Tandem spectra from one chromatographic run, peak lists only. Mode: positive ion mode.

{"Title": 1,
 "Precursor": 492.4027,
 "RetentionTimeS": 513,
 "mz_values": [60.0819,88.1148,100.1130,102.1282,149.0227,163.1052,167.0413,251.0411,265.1805,307.1042,363.1720,391.2754,391.3040,419.2109,419.2376,419.3406,419.3681,475.2731,475.2982,475.4077,475.4288,492.4048],
 "intensity_values": [2,3,3,100,9,4,2,10,2,14,31,4,2,2,25,2,3,2,41,4,3,57]}

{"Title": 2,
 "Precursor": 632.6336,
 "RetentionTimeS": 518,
 "mz_values": [111.1143,262.2487,263.2589,264.2627,266.2730,266.2816,268.2963,284.2961,614.6124,614.6757,632.6268],
 "intensity_values": [1,2,3,2,2,6,2,3,15,2,100]}

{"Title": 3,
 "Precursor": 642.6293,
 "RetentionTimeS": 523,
 "mz_values": [285.2773,341.3058,341.3317,355.2837,594.6207,607.5656,624.6449,642.6354],
 "intensity_values": [1,11,2,1,2,17,2,100]}

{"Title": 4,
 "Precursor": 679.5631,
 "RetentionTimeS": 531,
 "mz_values": [135.1158,149.1302,161.1305,175.1471,265.2743,277.2019,293.2178,293.3007,294.2926,294.3362,311.2138,311.2245,369.3499,385.3375,455.1925,491.4275,565.4946,581.5176,581.5386,661.5460,661.6686,679.5583],
 "intensity_values": [2,2,3,2,1,2,23,2,2,2,4,6,100,2,2,3,2,1,4,3,15,49]}

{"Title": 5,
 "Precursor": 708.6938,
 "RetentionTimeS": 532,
 "mz_values": [59.0631,155.1421,183.1765,263.2389,409.3310,411.3451,435.3439,437.3618,463.3784,465.3941,491.4081,493.4217,519.4382,521.4576,547.4714,575.5042,603.5355,690.6770,691.5874,708.6924],
 "intensity_values": [4,2,2,3,33,100,5,17,22,18,90,8,75,17,24,5,2,2,4,42]}

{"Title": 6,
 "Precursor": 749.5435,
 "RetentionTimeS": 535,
 "mz_values": [59.0639,252.2770,264.2668,264.2921,282.2825,368.3948,386.2762,432.3551,433.3589,602.6132,608.5675,614.6157,630.5231,632.6324,641.5820,650.6431,671.5853,671.6293,689.5908,693.5381],
 "intensity_values": [2,3,21,2,4,1,1,11,21,2,3,15,1,100,3,27,2,2,4,1]}

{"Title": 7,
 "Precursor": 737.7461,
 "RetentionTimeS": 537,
 "mz_values": [88.1131,179.0020,264.2644,432.2789,438.3682,440.3684,494.4205,520.4437,579.5407,614.6150,632.6094,632.6303,650.6454,684.5690,702.5629,702.5885,720.5097,720.5538,720.5806,720.6016,735.4016,737.7486],
 "intensity_values": [20,1,2,2,2,1,1,2,4,3,5,10,7,2,3,6,4,1,1,1,2,100]}

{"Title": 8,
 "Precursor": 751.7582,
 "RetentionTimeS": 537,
 "mz_values": [88.1140,102.1280,264.2639,370.3653,381.2143,432.3502,433.3698,579.5251,632.6174,632.6382,634.6243,634.6577,646.6455,650.6392,652.6406,652.6651,664.6450,691.5161,710.3829,716.6078,721.4745,751.7593],
 "intensity_values": [16,15,3,3,2,3,2,2,2,7,3,2,9,2,7,6,10,12,4,4,4,100]}

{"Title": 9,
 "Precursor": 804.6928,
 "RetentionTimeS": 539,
 "mz_values": [88.1130,184.0735,185.0732,186.0818,413.2668,414.2659,493.4250,545.4654,547.4642,573.4911,599.4844,601.5049,621.4611,621.4841,621.5098,744.6391,745.4792,786.6594],
 "intensity_values": [25,100,7,8,76,80,13,7,7,5,6,5,25,19,11,15,45,13]}

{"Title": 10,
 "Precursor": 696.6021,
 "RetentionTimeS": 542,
 "mz_values": [293.2090,293.2279,311.2213,369.3523,397.3318,411.3512,423.3461,425.3647,437.3634,451.3696,465.3851,507.4339,509.4675,535.4751,563.5110,581.5433,661.5516,678.6750,679.5524,679.5901,686.6381,696.6039],
 "intensity_values": [4,2,9,66,11,4,5,3,7,9,2,2,4,4,5,12,2,9,2,3,3,100]}

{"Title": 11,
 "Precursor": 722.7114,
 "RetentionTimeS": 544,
 "mz_values": [59.0652,369.3508,423.3422,425.3624,437.3651,451.3815,463.3772,465.3823,477.3943,479.4171,491.4073,505.4236,519.4465,533.4600,535.4669,547.4651,561.4850,589.5132,607.5590,704.6786,704.7149,722.7028],
 "intensity_values": [7,13,29,100,15,20,26,8,33,11,25,17,13,26,15,16,23,11,13,11,7,75]}

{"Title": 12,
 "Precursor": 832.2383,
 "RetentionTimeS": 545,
 "mz_values": [147.0680,184.0737,207.0324,221.0838,266.9954,281.0507,326.9911,341.0148,355.0685,415.0341,429.0908,503.1113,520.4622,577.1277,649.5065,649.5221,689.5620,772.6074,773.5115,815.2247,829.9637,832.2379],
 "intensity_values": [1,5,2,3,1,7,1,4,20,3,4,4,1,1,2,1,1,1,3,1,1,100]}

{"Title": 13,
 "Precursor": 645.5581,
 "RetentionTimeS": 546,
 "mz_values": [123.1182,135.1163,137.1347,147.1146,161.1324,175.1454,193.1879,215.1810,243.2092,245.2280,259.2407,261.2574,277.2098,277.2292,287.2740,367.3332,369.3502,437.3407,463.4156,533.4336,589.4852,645.5631],
 "intensity_values": [1,2,1,3,3,2,2,7,3,2,2,3,4,3,2,14,75,1,1,1,4,100]}

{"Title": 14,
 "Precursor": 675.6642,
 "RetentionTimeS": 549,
 "mz_values": [360.3523,640.6286,658.6362,675.6659],
 "intensity_values": [21,100,2,12]}

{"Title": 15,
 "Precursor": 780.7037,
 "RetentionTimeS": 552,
 "mz_values": [88.1137,184.0727,221.0529,223.0404,474.3241,475.3226,475.3416,523.4651,549.4816,575.5055,577.5202,597.4676,597.4918,640.6555,679.6134,679.6523,715.5651,721.4723,721.5162,745.6174,763.6464,780.6968],
 "intensity_values": [19,4,2,2,2,4,2,2,5,5,7,3,9,2,4,3,3,13,4,26,7,100]}

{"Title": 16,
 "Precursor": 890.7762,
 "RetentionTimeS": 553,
 "mz_values": [243.2124,261.2221,261.2479,573.4903,575.4891,575.5142,577.5197,577.5648,589.4902,591.4957,593.5055,597.6010,599.5034,601.5040,601.5196,603.5376,837.7145,837.7521,855.7433,873.7305,873.7725,890.7729],
 "intensity_values": [3,5,1,21,6,5,15,1,2,5,2,1,22,3,2,3,3,2,100,1,2,89]}

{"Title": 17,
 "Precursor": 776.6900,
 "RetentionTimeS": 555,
 "mz_values": [88.1128,102.0942,184.0716,360.3516,439.3781,479.4208,480.4119,481.4194,491.4161,503.3707,523.4709,575.4999,577.5193,640.6331,675.6273,675.6526,675.6701,716.5612,759.5914,759.6517,759.7491,776.6832],
 "intensity_values": [17,1,1,4,1,1,1,1,2,1,1,2,3,23,1,1,4,1,7,1,1,100]}

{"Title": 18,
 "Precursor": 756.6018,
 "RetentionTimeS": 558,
 "mz_values": [184.0733,264.2690,337.2423,337.2693,397.2902,397.3044,416.3101,573.4950,615.5837,687.5312,687.5659,696.5866,715.4854,756.6072],
 "intensity_values": [3,1,13,1,1,1,1,1,1,1,2,24,1,100]}

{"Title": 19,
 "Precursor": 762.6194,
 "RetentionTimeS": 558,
 "mz_values": [184.0747,263.2403,463.3782,465.3936,467.4078,489.3934,491.4095,493.4220,517.4242,519.4427,545.4570,547.4701,573.4868,575.4996,601.5173,680.6210,727.6234,745.6328,760.2210],
 "intensity_values": [7,3,40,100,19,12,45,3,21,19,32,14,42,15,33,18,5,21,2]}

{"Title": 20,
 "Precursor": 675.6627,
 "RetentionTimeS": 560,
 "mz_values": [360.3511,640.6281,658.6372,675.6635],
 "intensity_values": [16,100,2,12]}

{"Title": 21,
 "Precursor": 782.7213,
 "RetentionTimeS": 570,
 "mz_values": [88.1134,146.9826,184.0734,480.4154,577.5045,599.5031,723.4866,723.5465,729.5569,747.6467,780.0654,782.7179],
 "intensity_values": [20,3,71,4,4,13,17,9,3,5,8,100]}

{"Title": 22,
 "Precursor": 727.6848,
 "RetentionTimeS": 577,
 "mz_values": [211.2077,425.3581,426.3653,439.3799,440.3834,453.3937,454.3965,467.4112,468.4122,481.4250,482.4259,495.4417,496.4442,509.4553,510.4592,523.4627,524.4771,537.4857,538.4890,552.5068,566.5154,725.3262],
 "intensity_values": [2,4,6,9,14,57,100,50,85,34,75,9,22,20,49,7,25,22,73,6,4,3]}

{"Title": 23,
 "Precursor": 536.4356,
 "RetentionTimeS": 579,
 "mz_values": [105.0743,119.0859,121.0988,137.1488,145.1075,147.0779,169.1040,173.1280,207.0363,211.1446,281.0482,297.0835,326.9683,415.0361,415.0658,420.2376,444.3688,444.3882,476.3091,503.1050,519.1407,536.4409],
 "intensity_values": [5,6,8,4,2,4,5,4,3,3,55,6,3,12,4,14,21,3,6,8,14,100]}

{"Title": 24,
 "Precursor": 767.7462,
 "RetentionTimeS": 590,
 "mz_values": [155.1430,465.3938,466.3956,467.4086,468.4130,493.4248,494.4282,495.4366,496.4430,521.4552,522.4604,523.4713,524.4735,549.4865,550.4905,551.5023,552.5065,577.5168,578.5217,606.5490,750.6703,765.2458],
 "intensity_values": [2,5,9,63,100,56,100,12,21,23,45,6,13,16,41,2,8,26,79,4,6,4]}

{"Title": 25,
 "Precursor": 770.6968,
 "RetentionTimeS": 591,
 "mz_values": [467.4007,468.4099,469.4235,470.4081,471.4122,493.4219,494.4209,494.4501,495.4279,496.4243,496.4435,497.4382,522.4473,523.4457,524.4612,525.4858,552.4933,577.5212,580.5228,580.5498,581.5214,770.7020],
 "intensity_values": [5,9,13,6,6,6,4,4,7,3,6,6,3,4,5,4,4,4,5,3,6,100]}

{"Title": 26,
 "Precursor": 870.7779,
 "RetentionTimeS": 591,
 "mz_values": [261.2215,263.2367,547.4658,548.4754,549.4767,571.4703,572.4734,573.4845,574.4893,575.4918,576.5029,577.5082,596.4695,597.4769,598.4890,599.4990,600.5063,601.5083,625.5204,835.7040,853.7217,867.9551],
 "intensity_values": [3,3,4,7,9,17,20,100,33,54,8,7,12,24,17,66,7,12,4,12,90,4]}

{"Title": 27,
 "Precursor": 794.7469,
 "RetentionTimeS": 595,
 "mz_values": [492.4109,493.4206,494.4276,495.4351,496.4449,497.4465,519.4303,520.4446,521.4479,522.4625,523.4648,548.4755,549.4838,550.4834,551.5000,576.5050,577.5086,578.5273,579.5250,604.5367,605.5391,777.6874],
 "intensity_values": [7,20,32,100,40,34,8,31,96,9,29,18,93,6,11,15,63,7,13,8,19,7]}

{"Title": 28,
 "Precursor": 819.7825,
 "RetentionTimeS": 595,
 "mz_values": [519.4378,520.4415,521.4536,522.4565,523.4686,524.4714,545.4532,546.4568,547.4696,548.4724,549.4825,550.4897,573.4842,574.4885,575.4998,576.5026,601.5154,602.5192,604.5332,784.6873,802.6968,817.1025],
 "intensity_values": [26,44,64,100,12,20,35,67,26,51,4,8,25,60,20,47,15,46,5,9,36,5]}

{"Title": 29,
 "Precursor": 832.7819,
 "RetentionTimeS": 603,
 "mz_values": [261.2215,263.2375,299.2597,533.4548,535.4715,537.4849,545.4566,547.4711,549.4865,550.5521,559.4705,561.4863,563.5037,573.4865,575.5014,587.5026,589.5166,601.5177,603.5370,797.6978,814.7984,815.7103],
 "intensity_values": [1,3,1,23,100,20,6,26,5,2,31,60,4,69,22,25,6,15,1,5,1,22]}

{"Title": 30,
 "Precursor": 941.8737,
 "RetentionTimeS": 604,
 "mz_values": [88.1138,89.1149,325.2108,604.5439,626.5167,629.5450,630.5386,639.5018,641.5057,799.6861,875.7080,924.7690,924.7976,938.8615],
 "intensity_values": [100,9,8,12,7,19,16,8,9,6,14,5,5,7]}

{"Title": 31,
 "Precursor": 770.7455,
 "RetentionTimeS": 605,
 "mz_values": [467.4076,468.4122,469.4155,495.4388,496.4425,497.4472,523.4726,524.4742,525.4758,551.5055,552.5065,553.5076,579.5449,580.5375,581.5413,768.2619],
 "intensity_values": [10,30,29,27,90,100,12,41,50,6,26,42,3,14,28,2]}

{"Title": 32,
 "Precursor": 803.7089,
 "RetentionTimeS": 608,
 "mz_values": [121.0998,184.0775,265.2594,313.2616,521.4583,523.4777,523.5366,547.4719,549.4811,549.5106,575.5044,575.5434,577.5196,603.5262,603.5628,785.6829,785.6993,785.7262,799.6811,803.7081],
 "intensity_values": [1,1,1,1,11,11,1,12,4,2,14,1,3,2,1,2,2,1,2,100]}

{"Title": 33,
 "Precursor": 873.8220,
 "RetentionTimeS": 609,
 "mz_values": [245.2260,261.2202,263.2364,264.2394,313.2745,337.2740,339.2887,550.4913,573.4859,574.4895,575.5007,576.5043,577.5173,578.5203,599.5011,600.5046,601.5168,602.5197,604.5334,838.7356,856.7438,870.9788],
 "intensity_values": [1,2,4,2,2,1,1,1,26,50,61,100,5,10,30,65,23,49,1,6,55,5]}

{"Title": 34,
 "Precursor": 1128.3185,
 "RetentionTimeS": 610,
 "mz_values": [207.0382,221.0833,281.0472,295.1096,341.0150,355.0693,369.1247,415.0383,429.0879,503.1074,577.1173,577.1377,601.5121,929.7324,1068.6129,1111.2817,1111.3047,1124.6782,1128.3091],
 "intensity_values": [1,3,4,2,3,10,1,1,11,4,1,2,1,1,1,3,3,1,100]}

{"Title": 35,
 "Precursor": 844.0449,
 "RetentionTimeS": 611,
 "mz_values": [299.2895,521.4362,521.4655,521.5031,523.4720,545.4743,547.4743,575.4799,575.5008,577.5166,603.5255],
 "intensity_values": [5,21,21,4,100,27,87,11,32,19,31]}

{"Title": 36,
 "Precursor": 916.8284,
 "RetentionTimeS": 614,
 "mz_values": [88.1142,264.2664,575.5105,597.4970,600.5097,601.5084,601.5341,603.5249,605.5463,605.6064,612.6008,612.8793,615.4987,617.5130,821.4570,856.7465,877.7188,898.8450,899.7653,916.8218],
 "intensity_values": [10,1,1,1,1,1,1,3,18,1,1,1,1,1,1,1,3,1,4,100]}

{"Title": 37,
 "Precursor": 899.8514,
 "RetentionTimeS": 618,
 "mz_values": [261.2215,339.2889,549.4852,550.4906,575.5016,576.5058,577.5164,578.5208,597.4857,598.4892,599.5026,600.5052,601.5182,602.5203,603.5334,604.5362,625.5181,626.5218,628.5369,864.7507,882.7602,896.9122],
 "intensity_values": [4,6,5,7,17,31,17,29,6,12,49,91,55,99,25,47,19,46,8,14,100,7]}

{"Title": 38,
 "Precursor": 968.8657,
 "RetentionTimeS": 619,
 "mz_values": [88.1129,603.5333,649.5133,951.7859,968.8556],
 "intensity_values": [13,1,1,1,100]}

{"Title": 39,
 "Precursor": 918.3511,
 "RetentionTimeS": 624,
 "mz_values": [611.8851,611.9340,612.8828,613.8884,614.8952,915.4183,918.3469],
 "intensity_values": [1,1,18,100,20,2,95]}

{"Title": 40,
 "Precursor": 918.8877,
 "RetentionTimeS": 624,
 "mz_values": [88.1132,612.8846,613.8901,614.8929,615.8956],
 "intensity_values": [4,8,100,71,5]}

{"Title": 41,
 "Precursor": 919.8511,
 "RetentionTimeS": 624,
 "mz_values": [88.1133,612.8826,613.8909,614.8939,615.8968,616.8861,919.8485],
 "intensity_values": [7,3,47,100,26,1,63]}

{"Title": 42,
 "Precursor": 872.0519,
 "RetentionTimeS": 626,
 "mz_values": [574.4942,575.4884,601.5170,857.7661],
 "intensity_values": [91,78,100,96]}

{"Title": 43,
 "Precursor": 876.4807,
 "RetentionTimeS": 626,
 "mz_values": [263.2367,264.2401,265.2502,313.2744,314.2766,339.2878,574.4891,575.5020,576.5058,577.5123,578.5208,579.5238,581.5360,601.5175,602.5214,603.5261,604.5375,605.5391,841.7501,858.7589,859.7644,873.9894],
 "intensity_values": [3,2,2,2,1,1,2,26,66,100,64,62,1,21,70,87,7,8,4,2,25,5]}

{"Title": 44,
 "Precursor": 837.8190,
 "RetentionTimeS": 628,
 "mz_values": [239.2361,523.4687,524.4726,535.4701,536.4717,537.4850,538.4901,549.4843,550.4883,551.5025,552.5051,563.5009,564.5045,565.5180,566.5213,577.5168,578.5206,591.5331,592.5363,606.5467,820.7438,835.0959],
 "intensity_values": [1,2,3,3,7,48,82,9,17,11,20,50,100,4,9,32,71,5,13,1,4,3]}

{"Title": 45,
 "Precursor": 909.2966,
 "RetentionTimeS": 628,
 "mz_values": [537.4958,538.4907,563.4844,564.5040,566.5173,577.5056,578.5078,578.5278,604.8008,604.8363,605.8252,605.8483,606.8539,606.8818,607.8500,608.8336,608.8742,609.8693,610.8556,627.5380,628.5408,909.2932],
 "intensity_values": [3,7,3,21,3,4,2,4,2,17,7,6,5,2,10,5,16,3,2,2,3,100]}

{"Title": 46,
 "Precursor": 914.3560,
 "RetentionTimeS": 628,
 "mz_values": [264.2659,589.5123,591.5374,592.5324,593.5389,599.5103,601.5209,608.8399,608.8618,608.8825,609.8658,610.8721,611.8721,612.6482,612.8828,613.8880,615.5366,617.5513,627.5347,895.8715,896.8600,897.7824],
 "intensity_values": [3,2,3,6,4,3,7,2,4,3,81,100,92,3,36,20,10,10,3,5,6,9]}

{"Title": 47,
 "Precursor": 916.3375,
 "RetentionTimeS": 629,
 "mz_values": [610.8736,611.8771,612.8825,613.8904,614.8925,916.3379],
 "intensity_values": [3,40,37,14,1,100]}

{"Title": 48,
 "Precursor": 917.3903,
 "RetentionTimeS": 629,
 "mz_values": [611.8787,612.8845,613.8898,614.8922],
 "intensity_values": [8,100,58,5]}

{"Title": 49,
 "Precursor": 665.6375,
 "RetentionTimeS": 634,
 "mz_values": [135.1164,147.1157,161.1316,162.1358,175.1477,189.1640,203.1793,215.1761,233.2253,243.2078,244.2121,259.2422,260.2462,273.2564,288.2759,367.3347,368.3383,369.3508,370.3538,648.5751],
 "intensity_values": [2,3,3,1,2,1,1,1,1,2,1,2,1,1,1,5,7,70,100,1]}

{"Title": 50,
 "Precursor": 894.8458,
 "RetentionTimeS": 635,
 "mz_values": [88.1133,551.4810,551.5038,551.5452,552.5065,577.5117,577.5261,578.4995,578.5184,579.5166,594.5244,595.5195,595.5380,606.5506,612.6263,614.6234,623.4985,834.7492,834.7844,859.7336,891.9153,894.8379],
 "intensity_values": [13,1,3,1,2,2,1,1,6,1,1,1,1,1,1,2,2,2,1,1,2,100]}

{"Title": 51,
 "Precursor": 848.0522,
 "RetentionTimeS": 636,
 "mz_values": [549.4675,550.4987,551.5057,565.5102,574.5007,576.5018,577.5078,577.5303,579.5398],
 "intensity_values": [32,21,100,32,32,11,32,43,32]}

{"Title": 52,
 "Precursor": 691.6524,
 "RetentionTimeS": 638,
 "mz_values": [135.1170,147.1161,149.1317,161.1321,162.1356,175.1475,189.1642,203.1790,215.1789,233.2257,243.2109,244.2134,257.2263,259.2424,273.2568,287.2751,288.2767,369.3513,370.3552,674.5934],
 "intensity_values": [2,3,1,3,1,2,1,1,1,1,2,1,1,1,1,1,1,78,100,3]}

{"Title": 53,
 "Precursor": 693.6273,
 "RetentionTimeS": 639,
 "mz_values": [135.1176,147.1160,148.1185,149.1281,161.1318,162.1384,175.1468,233.2270,243.2106,245.2173,259.2386,260.2421,288.2749,305.2517,369.3524,370.3545,371.3596,372.3611,395.3625,396.3712,676.6042,693.6307],
 "intensity_values": [2,3,2,2,3,2,3,2,2,2,3,2,2,2,57,100,52,22,2,3,5,85]}

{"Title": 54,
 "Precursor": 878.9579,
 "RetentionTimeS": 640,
 "mz_values": [265.2516,266.2553,313.2740,549.4864,551.5023,575.5020,576.5046,577.5159,578.5219,579.5262,580.5353,581.5383,603.5341,604.5372,605.5430,606.5531,607.5584,633.5850,861.7829,875.9988],
 "intensity_values": [2,1,1,3,1,5,17,56,74,100,17,18,13,51,80,2,5,1,6,3]}

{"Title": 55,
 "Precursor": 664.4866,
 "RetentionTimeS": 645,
 "mz_values": [147.1192,215.1746,243.2034,257.2195,369.3456,496.2663,608.3821,608.3955,608.4199,629.5258,629.5641,647.4067,647.5457,664.4824],
 "intensity_values": [3,2,9,7,100,9,7,21,11,38,14,18,14,14]}

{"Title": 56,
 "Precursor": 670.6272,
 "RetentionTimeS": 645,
 "mz_values": [147.1092,148.1243,150.1429,162.1385,218.2007,234.2300,244.2169,250.2533,258.2233,260.2314,260.2523,261.2436,289.2781,315.2890,369.3529,370.3553,371.3578,371.9534,372.3599,373.3658,388.1622,670.6312],
 "intensity_values": [3,3,3,3,4,2,3,2,3,2,2,4,3,2,16,69,100,2,80,30,2,73]}

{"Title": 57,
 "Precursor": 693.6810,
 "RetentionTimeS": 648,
 "mz_values": [135.1170,147.1165,149.1329,161.1322,162.1357,175.1478,189.1623,203.1793,215.1799,229.1953,233.2266,243.2104,244.2139,257.2256,259.2415,287.2710,369.3518,370.3555,676.6112],
 "intensity_values": [2,3,1,3,1,2,1,1,1,1,1,2,1,1,1,1,76,100,2]}

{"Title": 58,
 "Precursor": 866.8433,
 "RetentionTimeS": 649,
 "mz_values": [253.2523,565.5187,579.5332,593.5472],
 "intensity_values": [1,10,100,10]}

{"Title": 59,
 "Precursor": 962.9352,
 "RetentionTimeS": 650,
 "mz_values": [60.0829,88.1134,100.1124,102.1279,416.3696,604.5331,641.5908,646.5246,647.5123,674.5081,674.5276,675.5130,737.6412,738.6319,739.6398,927.7604,927.8089,944.9205,945.8210,945.8832,959.7756,959.8145],
 "intensity_values": [3,6,3,100,4,3,5,4,4,4,7,5,7,16,39,5,6,7,50,3,3,3]}

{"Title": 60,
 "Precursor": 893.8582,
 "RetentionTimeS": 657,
 "mz_values": [550.4911,551.4944,577.5200,578.5219,579.5346,580.5349,591.5338,592.5343,593.5482,594.5552,605.5472,606.5488,607.5660,608.5651,619.5663,620.5691,634.5831,648.6011,828.6556,876.8024],
 "intensity_values": [3,3,7,12,20,36,39,100,34,64,23,44,4,4,20,59,4,3,3,5]}

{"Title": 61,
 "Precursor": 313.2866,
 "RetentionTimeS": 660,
 "mz_values": [91.0543,93.0702,105.0262,123.1152,131.0816,133.1026,135.1182,147.1128,149.0218,149.1307,157.0938,159.1127,161.1275,163.1535,187.1489,205.0842,217.1944,231.2238,239.0624,295.1744,296.1998,313.2865],
 "intensity_values": [85,2,2,6,3,4,2,4,100,3,2,4,2,3,9,25,9,3,6,3,5,54]}

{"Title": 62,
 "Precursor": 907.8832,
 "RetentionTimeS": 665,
 "mz_values": [550.4912,577.5136,578.5209,579.5320,580.5353,605.5480,606.5522,607.5642,608.5670,633.5782,634.5826,890.8194],
 "intensity_values": [2,5,8,2,3,49,100,30,60,5,13,2]}

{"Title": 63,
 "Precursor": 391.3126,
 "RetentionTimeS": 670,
 "mz_values": [57.0731,71.0874,113.1328,121.0286,149.0234,167.0336,261.1479,279.1579],
 "intensity_values": [2,3,2,2,100,12,2,8]}

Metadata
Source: Homo sapiens
Material: plasma
Data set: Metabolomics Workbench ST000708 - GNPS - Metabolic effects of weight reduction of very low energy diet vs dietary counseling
